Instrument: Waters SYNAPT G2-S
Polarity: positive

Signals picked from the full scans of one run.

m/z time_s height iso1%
307.0415 1118 1.0e3 -
475.0024 1118 5.2e2 -
797.6328 1118 4.3e2 -
137.0459 1123 1.2e3 -
693.1758 1123 9.2e2 -
170.1298 1123 6.9e2 -
239.1472 1123 6.9e2 -
489.3151 1123 6.6e2 -
644.4913 1123 6.4e2 -
349.1801 1123 6.4e2 -
207.1493 1123 6.0e2 -
708.1304 1123 5.5e2 -
163.0756 1123 4.0e2 -
483.2189 1126 6.2e2 -
509.4524 1126 4.6e2 -
609.3881 1126 4.4e2 -
180.1019 1126 3.9e2 -
326.9669 1130 1.1e3 -
750.5111 1130 7.8e2 -
320.2941 1130 7.6e2 -
816.6378 1130 6.8e2 -
690.2025 1130 5.1e2 -
324.2012 1130 4.9e2 -
634.4487 1130 4.7e2 -
813.6055 1130 4.6e2 -
839.6173 1130 4.4e2 -
328.2147 1130 4.3e2 -
343.2978 1135 1.3e3 -
427.3872 1135 9.5e2 -
817.6725 1135 8.5e2 -
371.3218 1135 7.0e2 -
324.3254 1138 2.3e3 -
225.1961 1138 7.7e2 -
740.4601 1138 6.2e2 -
220.1695 1138 5.9e2 -
520.1366 1138 5.5e2 -
305.1869 1138 5.3e2 -
221.1147 1138 5.1e2 -
164.1068 1138 4.8e2 -
213.2402 1138 4.7e2 -
311.2680 1138 4.7e2 -
696.4282 1138 3.3e2 -
371.2266 1143 1.7e3 -
781.1374 1143 1.1e3 -
110.0713 1143 5.2e2 -
393.2101 1143 3.6e2 -
331.2086 1147 1.3e3 -
779.1573 1147 1.2e3 -
259.2823 1147 8.8e2 -
549.4825 1147 5.8e2 -
832.6728 1147 5.1e2 -
125.0597 1147 4.8e2 -
652.4083 1151 7.1e2 -
409.2850 1151 6.3e2 -
615.1798 1151 5.5e2 -
324.2297 1151 4.8e2 -
526.4290 1151 4.5e2 -
227.1831 1155 1.4e3 -
843.6797 1155 8.4e2 -
752.6402 1155 6.7e2 -
788.5995 1155 5.7e2 -
836.7667 1155 5.3e2 -
794.7243 1155 5.3e2 -
334.6934 1155 4.5e2 -
822.7602 1155 4.5e2 -
611.3565 1155 4.4e2 -
707.1276 1159 1.5e3 -
723.5097 1159 1.4e3 -
399.3558 1159 7.4e2 -
556.4359 1159 7.2e2 -
483.1770 1159 7.2e2 -
354.2844 1159 6.8e2 -
313.3207 1159 6.4e2 -
764.5406 1159 5.9e2 -
185.1652 1159 5.8e2 -
308.2327 1159 5.1e2 -
315.1778 1159 5.1e2 -
584.4733 1159 4.7e2 -
631.1102 1163 9.4e2 -
668.6103 1163 9.0e2 58
277.1914 1163 8.5e2 -
166.1342 1163 7.7e2 -
512.4130 1163 6.6e2 -
808.7353 1163 6.4e2 -
212.1642 1163 6.0e2 -
304.7421 1163 5.9e2 -
105.0334 1163 4.1e2 -
773.5871 1163 3.4e2 -
322.2117 1167 1.3e3 58
269.2659 1167 7.1e2 -
732.5373 1167 5.6e2 -
272.2583 1167 4.8e2 -
841.6723 1167 4.7e2 -
281.1833 1167 4.3e2 -
250.1906 1172 1.0e3 -
689.1888 1172 7.2e2 -
723.4979 1172 6.9e2 -
153.0911 1172 6.1e2 -
665.4552 1172 5.9e2 -
221.1138 1172 5.4e2 -
731.1305 1172 5.1e2 -
206.1284 1172 4.3e2 -
154.1229 1172 4.0e2 -
539.1626 1175 8.8e2 -
764.2180 1175 6.1e2 -
323.2014 1175 5.8e2 -
814.6254 1175 5.7e2 -
162.0910 1175 5.2e2 -
188.1280 1175 5.1e2 -
335.1253 1175 5.0e2 -
151.0966 1175 4.8e2 -
240.2063 1175 4.4e2 -
451.3625 1175 3.4e2 -
752.2332 1180 2.8e3 -
233.0778 1180 1.7e3 -
343.2945 1180 1.5e3 -
813.6290 1180 6.7e2 -
685.4401 1180 6.7e2 -
401.2645 1180 6.0e2 -
483.1812 1180 6.0e2 -
696.4394 1180 5.7e2 -
290.1746 1180 5.4e2 -
796.7321 1180 5.0e2 -
468.3878 1180 4.8e2 -
816.6500 1180 4.8e2 -
435.3667 1180 4.7e2 -
391.3411 1180 4.5e2 -
265.0193 1180 4.4e2 -
137.1077 1180 3.7e2 -
689.1966 1184 1.0e3 -
631.1148 1184 7.1e2 -
710.2070 1184 6.5e2 -
848.7644 1184 5.3e2 -
801.6247 1184 5.3e2 -
311.2661 1184 4.5e2 -
846.6988 1184 4.0e2 -
436.3556 1184 3.9e2 -
248.0597 1184 3.9e2 -
837.2443 1187 8.0e2 -
270.2174 1187 5.0e2 -
381.1108 1187 4.5e2 -
372.0645 1187 3.3e2 -
751.2294 1192 6.0e3 -
237.1597 1192 1.1e3 -
331.1499 1192 5.5e2 -
759.5676 1192 4.8e2 -
198.1596 1192 4.5e2 -
143.1180 1192 3.8e2 -
336.6889 1196 9.7e2 -
318.7189 1196 7.9e2 -
182.1729 1196 7.8e2 -
452.6065 1196 7.8e2 -
325.3258 1196 5.5e2 -
644.4915 1196 4.8e2 -
827.6531 1196 4.3e2 -
481.6229 1196 4.0e2 -
521.1368 1196 3.9e2 -
349.3287 1201 7.1e2 -
271.1510 1201 5.9e2 -
793.6753 1201 5.6e2 -
614.4848 1201 4.9e2 -
261.1948 1201 4.8e2 -
496.4191 1201 4.2e2 -
836.2238 1204 1.5e3 65
470.5757 1204 8.2e2 -
239.1496 1204 6.8e2 -
816.6342 1204 6.3e2 -
703.4139 1204 5.7e2 -
324.2001 1204 4.2e2 -
540.4419 1204 4.2e2 -
389.2483 1204 4.1e2 -
136.0618 1209 7.4e2 -
632.1120 1209 6.4e2 -
213.8469 1209 5.7e2 -
781.1589 1209 5.7e2 -
752.6393 1209 5.5e2 -
328.2102 1209 5.1e2 -
497.5953 1209 4.6e2 -
783.1474 1209 4.3e2 -
129.1023 1213 9.0e2 -
570.4552 1213 7.1e2 -
221.1378 1213 4.9e2 -
556.4408 1213 4.9e2 -
613.1888 1216 2.0e3 -
432.2782 1216 6.5e2 -
170.1289 1221 1.1e3 -
376.3564 1221 1.0e3 -
489.3155 1221 8.8e2 -
252.1687 1221 7.8e2 -
382.2540 1221 6.3e2 -
759.5565 1221 4.3e2 -
327.0757 1221 4.0e2 -
345.1676 1221 3.7e2 -
327.3806 1224 1.3e3 -
706.1384 1224 1.2e3 -
689.2092 1224 5.6e2 -
456.6005 1224 4.6e2 -
347.7341 1224 4.0e2 -
244.7870 1229 1.0e3 -
836.2509 1229 7.9e2 -
523.5970 1229 6.1e2 -
527.2440 1229 5.7e2 -
434.3108 1229 3.5e2 -
466.5834 1229 3.3e2 -
246.7843 1233 7.2e2 -
279.2068 1233 4.6e2 -
472.5750 1233 4.6e2 -
335.3413 1233 4.3e2 -
488.3473 1233 4.1e2 -
794.7165 1233 3.8e2 -
705.4895 1233 3.2e2 -
831.6862 1238 8.9e2 -
787.6142 1238 7.7e2 -
343.0730 1238 7.6e2 -
283.2601 1238 5.7e2 -
731.1244 1238 5.2e2 -
824.7688 1238 4.9e2 -
256.2636 1238 4.3e2 -
355.2171 1238 4.2e2 -
490.0558 1238 3.3e2 -
104.1070 1241 1.9e3 -
533.3422 1241 7.6e2 -
395.1639 1241 6.7e2 -
611.3492 1241 6.4e2 -
679.4373 1241 6.0e2 -
457.3025 1241 4.4e2 -
151.1223 1241 4.2e2 -
454.6034 1245 7.1e2 -
539.1598 1245 6.7e2 -
281.0987 1245 4.2e2 -
747.5483 1245 3.5e2 -
793.6711 1245 3.4e2 -
829.6753 1250 9.3e2 -
266.1957 1250 5.6e2 -
389.1929 1250 4.7e2 -
188.1281 1250 4.7e2 -
542.2610 1250 4.1e2 -
437.2336 1250 3.5e2 -
253.1923 1250 3.5e2 -
429.2842 1250 3.3e2 -
805.4169 1253 8.1e2 -
763.2089 1253 7.5e2 -
260.7602 1253 6.7e2 -
751.5595 1253 5.8e2 -
495.5984 1253 4.5e2 -
363.7075 1253 2.9e2 -
585.2852 1258 1.3e3 -
792.6684 1258 5.8e2 -
753.2290 1258 5.5e2 -
786.5841 1258 5.0e2 -
564.6026 1258 4.6e2 -
252.2063 1258 4.5e2 -
309.2206 1262 9.0e2 -
289.1430 1262 8.6e2 -
787.5991 1262 7.9e2 -
605.3990 1262 6.6e2 -
668.6079 1262 6.5e2 -
549.4878 1262 4.0e2 -
497.5975 1262 3.9e2 -
750.5590 1266 8.1e2 -
221.0825 1266 7.8e2 -
703.4194 1266 6.2e2 -
813.6095 1266 5.8e2 -
835.5853 1266 5.0e2 -
846.7082 1266 4.4e2 -
570.5933 1266 4.2e2 -
222.1697 1270 1.5e3 -
843.6825 1270 1.2e3 -
817.6459 1270 8.7e2 -
745.5421 1270 7.3e2 -
322.1325 1270 6.9e2 -
473.3095 1270 5.6e2 -
561.3715 1274 8.6e2 -
709.4461 1274 7.1e2 -
250.1904 1274 7.1e2 -
839.6234 1274 6.2e2 -
119.0885 1274 4.9e2 -
393.2106 1274 4.5e2 -
359.2414 1274 4.4e2 -
299.1607 1274 4.2e2 -
340.3929 1274 4.0e2 -
527.2443 1278 7.5e2 -
577.3611 1278 7.5e2 -
717.3619 1278 7.4e2 -
237.1592 1278 7.3e2 -
252.1703 1278 7.0e2 -
479.2761 1278 6.6e2 -
223.0628 1278 5.6e2 -
517.3366 1278 4.4e2 -
162.1120 1278 4.2e2 -
338.6877 1282 6.7e2 -
318.2786 1282 6.2e2 -
428.3707 1282 5.7e2 -
239.1473 1282 5.1e2 -
468.3873 1282 4.9e2 -
655.3811 1282 4.6e2 -
461.1948 1282 4.3e2 -
845.6946 1287 1.4e3 -
843.6723 1287 1.2e3 -
759.5637 1287 7.5e2 -
608.3909 1287 6.3e2 -
750.5172 1287 5.8e2 -
175.1443 1287 5.7e2 -
789.6234 1287 5.6e2 -
591.3833 1287 4.9e2 -
388.2530 1287 4.5e2 -
509.4251 1287 4.2e2 -
284.2947 1287 4.0e2 -
630.3164 1287 3.7e2 -
376.3536 1290 7.3e2 -
367.1548 1290 6.1e2 -
845.6776 1290 5.7e2 -
677.4663 1290 3.3e2 -
366.1604 1295 9.4e2 -
665.4207 1295 8.1e2 -
487.4987 1295 7.4e2 -
816.6520 1295 6.4e2 -
776.5760 1295 4.9e2 -
686.4347 1295 4.4e2 -
705.4845 1295 4.1e2 -
278.1076 1295 4.0e2 -
782.1409 1299 8.3e2 -
827.6348 1299 6.6e2 -
703.5003 1299 4.5e2 -
707.1334 1302 1.5e3 -
733.5441 1302 6.6e2 -
193.1696 1302 6.3e2 -
547.3587 1302 6.3e2 -
468.5828 1302 5.2e2 -
600.4639 1302 4.6e2 -
848.7655 1302 4.1e2 -
437.2342 1302 3.4e2 -
489.3150 1307 9.1e2 -
841.6735 1307 9.1e2 -
837.2282 1307 8.4e2 -
723.4982 1307 7.6e2 -
816.6577 1307 7.2e2 -
369.3883 1307 6.3e2 -
693.1771 1307 6.1e2 -
835.5960 1307 5.4e2 -
227.2003 1307 4.7e2 -
790.5860 1307 4.4e2 -
751.5074 1307 4.2e2 -
320.2168 1311 1.0e3 -
813.6298 1311 9.2e2 69
761.3884 1311 9.0e2 -
732.5403 1311 8.0e2 -
837.5995 1311 7.1e2 58
718.5149 1311 5.5e2 -
503.3297 1311 5.4e2 -
213.2401 1311 5.0e2 -
516.5384 1311 4.7e2 -
366.4076 1311 4.4e2 -
831.6915 1316 1.1e3 -
832.6826 1316 9.7e2 -
483.2173 1316 9.3e2 -
611.3537 1316 6.3e2 -
761.5870 1316 6.1e2 -
262.1793 1316 6.1e2 -
505.1076 1316 5.5e2 -
354.2846 1316 4.9e2 -
614.1735 1319 9.9e2 -
329.1901 1319 5.3e2 -
802.6354 1319 4.9e2 -
749.5368 1319 4.6e2 -
678.4745 1319 4.5e2 -
717.5192 1319 4.1e2 -
247.0945 1319 3.9e2 -
777.5706 1319 3.6e2 -
445.2905 1324 8.5e2 -
787.5862 1324 8.2e2 -
817.6398 1324 7.9e2 -
693.4517 1324 7.1e2 -
517.3452 1324 6.2e2 -
512.4133 1324 5.8e2 -
709.1263 1324 5.2e2 -
116.8910 1324 4.5e2 -
846.6926 1328 9.6e2 -
294.2079 1328 9.2e2 -
829.6476 1328 9.0e2 -
747.5488 1328 8.3e2 -
271.1515 1328 6.6e2 -
470.5775 1328 6.0e2 -
679.4338 1328 5.6e2 -
831.6387 1328 4.9e2 -
566.6210 1328 4.1e2 -
322.7101 1328 4.1e2 -
236.1644 1328 3.7e2 -
843.6645 1331 1.3e3 -
752.2221 1331 9.3e2 -
195.1130 1331 4.7e2 -
846.7090 1336 1.1e3 -
788.5951 1336 7.3e2 -
775.6165 1336 7.2e2 -
285.1394 1336 6.9e2 -
389.1914 1336 5.8e2 -
633.1083 1336 4.9e2 -
357.2384 1336 4.6e2 -
831.6789 1340 1.7e3 -
731.1415 1340 8.1e2 -
